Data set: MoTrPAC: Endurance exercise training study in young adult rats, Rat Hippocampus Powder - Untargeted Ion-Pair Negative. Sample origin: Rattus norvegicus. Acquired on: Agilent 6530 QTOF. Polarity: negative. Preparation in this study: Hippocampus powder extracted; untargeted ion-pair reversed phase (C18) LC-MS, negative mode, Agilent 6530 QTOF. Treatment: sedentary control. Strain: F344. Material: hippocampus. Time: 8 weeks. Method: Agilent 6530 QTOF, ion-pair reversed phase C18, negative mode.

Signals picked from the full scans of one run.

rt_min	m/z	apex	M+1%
6.83	516.041	4.0e3	-
6.83	1099.129	3.7e3	50
6.83	792.045	3.4e3	-
6.83	688.053	3.3e3	-
6.83	770.064	3.0e3	33
6.83	1023.132	3.0e3	61
6.83	1196.154	2.5e3	-
6.83	1035.089	2.0e3	-
6.83	851.118	2.0e3	-
6.83	921.098	1.9e3	-
6.83	943.080	1.8e3	-
6.83	448.072	1.6e3	-
6.83	1176.173	1.2e3	-
6.84	1158.202	3.6e3	-
6.84	1170.159	3.1e3	-
6.84	841.094	3.0e3	41
6.84	1192.142	2.0e3	-
6.84	534.009	2.0e3	-
6.84	895.172	1.9e3	-
6.84	1172.158	1.8e3	-
6.84	1160.197	1.7e3	-
6.84	863.075	1.5e3	-
6.84	1084.166	1.5e3	-
6.84	1178.768	1.4e3	136
6.84	580.121	1.2e3	-
6.84	1103.241	1.2e3	162
6.84	865.074	9.4e2	-
6.86	1170.781	3.6e3	119
6.86	1040.199	3.4e3	39
6.86	1037.199	2.7e3	50
6.86	1000.143	2.7e3	-
6.86	254.079	2.6e3	-
6.86	1092.252	2.2e3	71
6.86	1189.755	2.1e3	95
6.86	288.066	2.0e3	-
6.86	508.101	2.0e3	-
6.86	805.139	1.8e3	-
6.86	1181.770	1.6e3	121
6.86	1152.746	1.4e3	-
6.86	1096.121	1.3e3	-
6.86	739.040	1.3e3	-
6.86	1150.173	1.3e3	99
6.86	1056.170	1.2e3	-
6.86	691.064	1.1e3	-
6.86	405.053	8.9e2	-
6.88	406.003	3.5e3	42
6.88	920.244	3.0e3	-
6.88	1122.771	2.8e3	99
6.88	1133.763	2.2e3	97
6.88	735.118	2.1e3	-
6.88	741.040	1.9e3	-
6.88	325.992	1.7e3	-
6.88	738.041	1.6e3	-
6.88	1066.226	1.5e3	-
6.88	743.040	1.5e3	-
6.88	1092.758	1.4e3	114
6.88	987.194	1.1e3	-
6.88	962.180	1.1e3	-
6.88	1096.265	1.0e3	-
6.89	1073.784	4.0e3	111
6.89	520.096	2.1e3	-
6.89	1064.181	1.6e3	-
6.89	666.081	1.3e3	-
6.89	160.008	1.3e3	-
6.89	740.042	1.1e3	-
6.91	143.047	2.9e3	-
6.91	1140.769	2.3e3	84
6.91	1084.774	2.0e3	129
6.91	129.021	1.6e3	-
6.91	1018.220	1.1e3	-
6.91	785.173	1.1e3	-
6.93	998.146	4.3e3	58
6.93	941.130	4.1e3	35
6.93	166.018	3.9e3	-
6.93	734.122	3.2e3	-
6.93	612.065	2.6e3	-
6.93	128.036	2.4e3	-
6.93	1054.220	1.9e3	65
6.93	634.047	1.7e3	-
6.93	1129.779	1.4e3	150
6.93	628.030	1.0e3	-
6.94	473.991	2.1e3	-
6.94	273.092	1.8e3	-
6.94	300.049	1.6e3	-
6.94	1086.276	1.4e3	-
6.94	837.164	1.3e3	-
6.94	1110.134	1.2e3	-
6.94	740.031	1.2e3	-
6.96	730.112	3.0e3	24
6.96	456.018	2.8e3	-
6.96	875.089	2.3e3	-
6.96	1070.177	2.0e3	52
6.96	936.197	1.7e3	48
6.96	356.954	1.5e3	-
6.96	1132.117	1.5e3	-
6.96	360.088	1.5e3	-
6.96	915.050	1.2e3	-
6.96	719.958	1.1e3	-
6.96	853.079	1.0e3	-
6.96	806.059	9.8e2	-
